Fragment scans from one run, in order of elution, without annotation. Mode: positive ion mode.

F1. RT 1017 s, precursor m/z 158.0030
m/e = 154.0609,149.8149,125.0028,124.1633,106.9923,97.0082,80.1091
norm. int. = 439,367,10000,390,2014,3987,390

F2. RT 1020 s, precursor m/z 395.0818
m/e = 390.0760,274.0131,256.0034,191.9875,183.9821,178.0079,159.9832,159.9166,127.0865,115.1028,91.0547,79.0684,69.9652
norm. int. = 881,1583,1666,2111,1721,10000,845,773,698,725,1519,642,587

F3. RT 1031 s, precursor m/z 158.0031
m/e = 155.1097,125.0029,106.9927,97.0082,75.9581
norm. int. = 303,10000,1323,4219,311

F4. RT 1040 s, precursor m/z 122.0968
m/e = 122.0967,116.9666,106.9961,92.0114,87.9366,75.9743,75.9162,71.9410,59.9402
norm. int. = 10000,1083,256,307,243,268,259,548,236

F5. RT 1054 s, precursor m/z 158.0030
m/e = 125.0028,106.9925,97.0082,92.0113
norm. int. = 10000,1893,4387,657

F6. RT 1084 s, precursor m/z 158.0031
m/e = 132.8878,125.0028,108.0572,106.9924,97.0082
norm. int. = 348,10000,374,1687,4407

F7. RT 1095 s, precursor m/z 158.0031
m/e = 128.9426,125.0028,106.9924,97.0082,92.0132
norm. int. = 318,10000,2146,3325,321

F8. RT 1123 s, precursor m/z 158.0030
m/e = 125.0028,106.9920,97.0082,78.9979
norm. int. = 10000,1652,4492,302

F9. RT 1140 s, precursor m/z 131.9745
m/e = 126.9249,122.0196,121.9667,108.9148,106.0147,100.0247,99.0040,98.0078,97.0098,90.9038,88.0048,86.0971,62.9299,55.9354
norm. int. = 1307,3792,1746,1241,678,727,1732,1317,2343,4868,1816,10000,2032,1208

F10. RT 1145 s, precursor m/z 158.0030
m/e = 125.0028,106.9922,97.0082
norm. int. = 10000,1581,3677

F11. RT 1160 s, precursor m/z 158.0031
m/e = 153.0903,125.0028,107.0280,106.9926,97.0082,75.9367
norm. int. = 336,10000,303,1406,3413,316

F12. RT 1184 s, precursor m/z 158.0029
m/e = 125.0028,106.9923,97.0081
norm. int. = 10000,1713,3464

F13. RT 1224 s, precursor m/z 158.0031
m/e = 125.0027,106.9926,97.0083
norm. int. = 10000,1305,3545

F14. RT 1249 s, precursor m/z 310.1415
m/e = 265.1592,223.1127,219.1170,218.1062,208.7631,170.8376,105.0340,91.0547,88.0588,75.9375,71.0100,57.0346
norm. int. = 10000,787,1156,671,656,767,5630,1506,591,734,675,1486

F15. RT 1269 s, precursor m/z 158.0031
m/e = 125.0028,110.9861,106.9925,97.0083
norm. int. = 10000,332,1168,3350

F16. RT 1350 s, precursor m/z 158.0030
m/e = 125.0028,106.9927,97.0082
norm. int. = 10000,1868,3962

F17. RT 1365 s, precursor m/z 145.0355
m/e = 122.0196,121.9665,103.9564,97.0084,93.0374,62.9300
norm. int. = 10000,9390,596,820,427,1880

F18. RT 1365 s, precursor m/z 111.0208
m/e = 111.0211,106.0154,97.0101,88.0050,78.9953,69.9344,55.0553
norm. int. = 2717,2510,10000,4995,2510,437,454

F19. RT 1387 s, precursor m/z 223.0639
m/e = 223.0625,138.3003,129.3822,71.0567,69.6788,51.4005,51.0818
norm. int. = 10000,3887,4312,3323,4163,3320,3059

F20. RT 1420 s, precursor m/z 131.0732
m/e = 131.0732,125.9613,115.9647,107.9513,106.0154,103.9105,97.0101,90.9482,89.9408,89.9073,88.0048,87.0047,75.9338,72.9382,71.9302,53.9387
norm. int. = 10000,7636,663,2337,978,315,4964,690,530,337,1451,321,334,500,1871,284

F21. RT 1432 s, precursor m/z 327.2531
m/e = 327.2524,127.1117,109.1015,57.0709
norm. int. = 5244,3164,1032,10000

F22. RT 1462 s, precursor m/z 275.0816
m/e = 200.0969,102.0918,88.0764,67.0782
norm. int. = 4788,5120,10000,3890

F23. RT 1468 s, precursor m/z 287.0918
m/e = 287.0905,242.2386,241.9533,161.0598,153.0185,84.9480,75.9345
norm. int. = 7681,2479,743,6055,10000,741,858

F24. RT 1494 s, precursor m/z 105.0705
m/e = 105.0704,103.0545,95.0498,79.0548,73.0341
norm. int. = 10000,726,1242,1669,399

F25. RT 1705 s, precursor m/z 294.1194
m/e = 181.9941,166.9994,163.9837,135.9886,122.0844,106.0965,106.0039,71.0864,57.0708
norm. int. = 10000,600,1676,8647,555,591,577,1497,1376

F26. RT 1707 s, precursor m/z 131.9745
m/e = 126.9245,122.0197,121.9665,118.0352,115.9648,108.9591,108.9145,107.0131,106.0153,103.9561,100.0250,99.0038,98.0080,97.0101,90.9486,90.9039,89.0026,88.0050,86.0971,62.9300,52.9883
norm. int. = 2644,4556,5347,1257,1171,789,1740,765,1630,787,2866,2546,2147,10000,775,8018,1199,2666,8081,3123,654

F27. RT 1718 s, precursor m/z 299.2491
m/e = 282.2791,268.2635,72.0816,71.0864,57.0709
norm. int. = 1345,10000,403,309,351

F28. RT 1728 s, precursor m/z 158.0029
m/e = 125.0025,106.9926,102.0920,97.0082,75.9690,57.0709
norm. int. = 10000,1987,2931,3730,776,862

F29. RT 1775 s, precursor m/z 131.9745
m/e = 126.9245,122.0193,121.9664,118.0353,115.9645,108.9145,107.0126,106.1209,106.0153,100.0246,99.0038,98.0076,98.0022,97.0101,90.9485,90.9039,89.0027,88.0049,86.0971,78.9994,62.9300,60.0454,58.0614
norm. int. = 2434,4255,4060,706,1593,1963,668,596,1974,658,2103,2939,540,9668,720,10000,1234,1896,5840,717,2917,746,439

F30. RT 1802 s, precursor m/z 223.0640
m/e = 223.0631,191.7995,55.9331
norm. int. = 10000,1287,994

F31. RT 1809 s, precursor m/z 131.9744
m/e = 126.9249,122.0194,121.9664,118.0351,116.9213,115.9640,108.9145,106.0150,103.0062,100.0248,98.0077,97.0101,90.9039,89.0028,88.0049,86.0970,84.9166,75.9294,62.9300,55.9353
norm. int. = 2488,2104,3958,701,660,1523,1134,1289,547,989,2981,10000,7920,862,4258,6572,581,803,5000,983

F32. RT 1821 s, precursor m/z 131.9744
m/e = 126.9245,122.0196,121.9663,118.0349,108.9144,106.0150,100.0249,99.0039,98.0078,97.0100,90.9484,90.9038,88.0049,86.0972,75.9277,62.9300
norm. int. = 2957,1185,3079,652,1902,584,847,878,1460,6064,551,10000,2391,3772,407,2947

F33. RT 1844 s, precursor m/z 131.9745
m/e = 126.9244,122.0195,121.9665,118.0353,117.9597,115.9645,108.9145,106.0153,100.0249,99.0037,98.0080,97.0101,90.9039,89.0026,88.0049,86.0973,62.9300,62.9272
norm. int. = 2998,2000,4326,806,555,1877,1516,1348,1171,950,3137,8330,10000,2197,3599,5884,3667,555

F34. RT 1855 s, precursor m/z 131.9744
m/e = 129.0132,126.9246,122.0195,121.9663,118.0352,117.9600,115.9647,108.9143,107.0129,106.0154,100.0250,99.0038,98.0079,97.0101,90.9039,89.0025,88.0048,86.0972,78.9996,62.9301
norm. int. = 317,1442,3247,2756,473,852,1726,1271,819,2134,401,1289,4695,10000,5869,1738,4473,3521,522,3230

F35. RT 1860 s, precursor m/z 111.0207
m/e = 111.0210,106.0153,97.0101,96.0097,88.0049,87.0047,78.9998,78.9952,69.9348,69.0708,55.0551
norm. int. = 2286,2235,10000,358,3582,898,302,1166,363,384,321

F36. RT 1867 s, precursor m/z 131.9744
m/e = 126.9249,126.9057,122.0194,121.9665,117.9604,116.9723,115.9644,108.9143,107.0130,106.0153,100.0249,99.0039,98.0077,97.0101,90.9039,89.0025,88.0049,86.0971,86.0355,79.9976,62.9300,55.9353
norm. int. = 1458,392,3352,2800,684,659,2139,876,1035,2052,742,2061,4548,10000,5117,950,4475,3296,320,313,2839,371

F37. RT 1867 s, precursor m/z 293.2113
m/e = 293.2106,275.2013,246.8993,192.9028,117.0703,93.0700,91.0550,81.0706,67.0551
norm. int. = 10000,1467,576,566,627,572,715,649,1053

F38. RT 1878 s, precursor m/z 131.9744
m/e = 126.9244,125.9611,122.0197,121.9664,117.9600,115.9647,108.9144,107.0133,106.0154,100.0251,99.0039,98.0077,97.0102,90.9039,89.0027,88.0050,86.0971,85.9078,82.9735,62.9299,50.9256
norm. int. = 1909,607,2971,4292,626,2085,1780,765,1732,1409,1003,4214,9033,10000,1400,5020,7949,561,497,4795,471

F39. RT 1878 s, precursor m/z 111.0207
m/e = 111.0209,106.0153,97.0101,88.0049,87.0047,78.9997,78.9951,55.0551
norm. int. = 1752,2349,10000,4116,795,351,1445,307

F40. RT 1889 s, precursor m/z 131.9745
m/e = 126.9245,122.0196,121.9664,118.0352,117.9601,116.9722,115.9646,108.9143,107.0132,106.0154,100.0252,99.0039,98.0077,97.0101,90.9872,90.9487,90.9039,89.0026,88.0049,86.0971,72.9381,63.9879,62.9300
norm. int. = 2207,716,2627,527,870,426,1534,1113,773,2590,623,529,3679,10000,308,332,5752,920,3384,4438,387,342,2460

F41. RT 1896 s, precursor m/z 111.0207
m/e = 111.0211,106.0153,97.0101,88.0049,87.0049,78.9952,69.9348,69.0708
norm. int. = 2355,2327,10000,4631,587,1382,320,443

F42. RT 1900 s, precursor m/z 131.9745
m/e = 126.9243,122.0196,121.9664,117.9598,116.9722,115.9644,108.9146,107.0130,106.0152,100.0248,99.0041,98.0079,97.0101,90.9039,89.0028,88.0049,86.0972,62.9300,55.9353
norm. int. = 1315,614,1854,660,420,1401,836,563,1823,715,508,4421,10000,4663,1476,4148,3721,1858,304

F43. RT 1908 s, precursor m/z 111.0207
m/e = 111.0211,106.0153,97.0101,88.0049,87.0048,78.9953,69.0707
norm. int. = 1836,1724,10000,3992,547,1298,419

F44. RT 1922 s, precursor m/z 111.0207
m/e = 111.0210,106.0152,97.0101,96.0098,88.0049,87.0048,78.9997,78.9951,69.0707
norm. int. = 2101,1832,10000,349,3743,479,319,1294,556

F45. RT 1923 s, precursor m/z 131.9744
m/e = 126.9247,122.0195,121.9666,118.0354,117.9601,116.9725,115.9645,108.9141,107.0130,106.0153,100.0248,99.0039,98.0078,97.0101,92.0120,90.9039,89.0027,88.0049,86.0972,82.1002,74.9570,62.9300,55.9355
norm. int. = 808,1458,2830,724,561,535,2013,421,923,2136,595,863,3789,10000,363,3374,1238,4395,3328,304,337,2688,395

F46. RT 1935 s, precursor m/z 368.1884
m/e = 345.1721,327.1619,325.1468,317.2320,309.1517,307.1350,305.1198,187.9917,170.8844,142.9700,82.0823,77.8811
norm. int. = 1207,10000,1321,365,5562,2957,531,404,400,465,356,323

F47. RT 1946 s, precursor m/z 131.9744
m/e = 126.9247,122.0197,121.9665,118.0354,117.9598,116.9724,115.9645,108.9145,107.0131,106.0153,100.0250,98.0078,97.0101,90.9487,90.9039,89.0027,88.0048,86.0973,79.9973,62.9300
norm. int. = 1005,1044,2437,558,710,454,1896,543,562,2159,693,3572,10000,329,3628,1880,4548,3313,393,2065

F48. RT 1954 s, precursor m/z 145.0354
m/e = 122.0196,121.9664,103.9560,62.9300
norm. int. = 1897,10000,428,1511

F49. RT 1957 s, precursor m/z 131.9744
m/e = 126.9247,122.0193,121.9666,118.0348,117.9598,116.9726,115.9648,108.9141,107.0129,106.0152,100.0249,99.0035,98.0077,97.0101,90.9039,89.0025,88.0049,86.0971,78.9997,62.9300
norm. int. = 1196,718,2250,404,792,509,1508,398,833,2695,551,334,4092,10000,3291,1812,3923,3701,735,2314

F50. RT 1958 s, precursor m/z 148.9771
m/e = 121.0388,121.0288,105.0339,93.0337,74.0140,65.0395,51.0081
norm. int. = 1281,10000,2714,1209,710,1256,668

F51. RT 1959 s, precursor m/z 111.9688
m/e = 111.9684,107.0129,106.9634,98.0078,97.0100,89.0025,88.9530,70.9427
norm. int. = 804,2732,3079,10000,1908,3223,3459,2440

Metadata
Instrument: Q Exactive
Method: iterative inclusion list acquisition
Material: sewage sludge
Project: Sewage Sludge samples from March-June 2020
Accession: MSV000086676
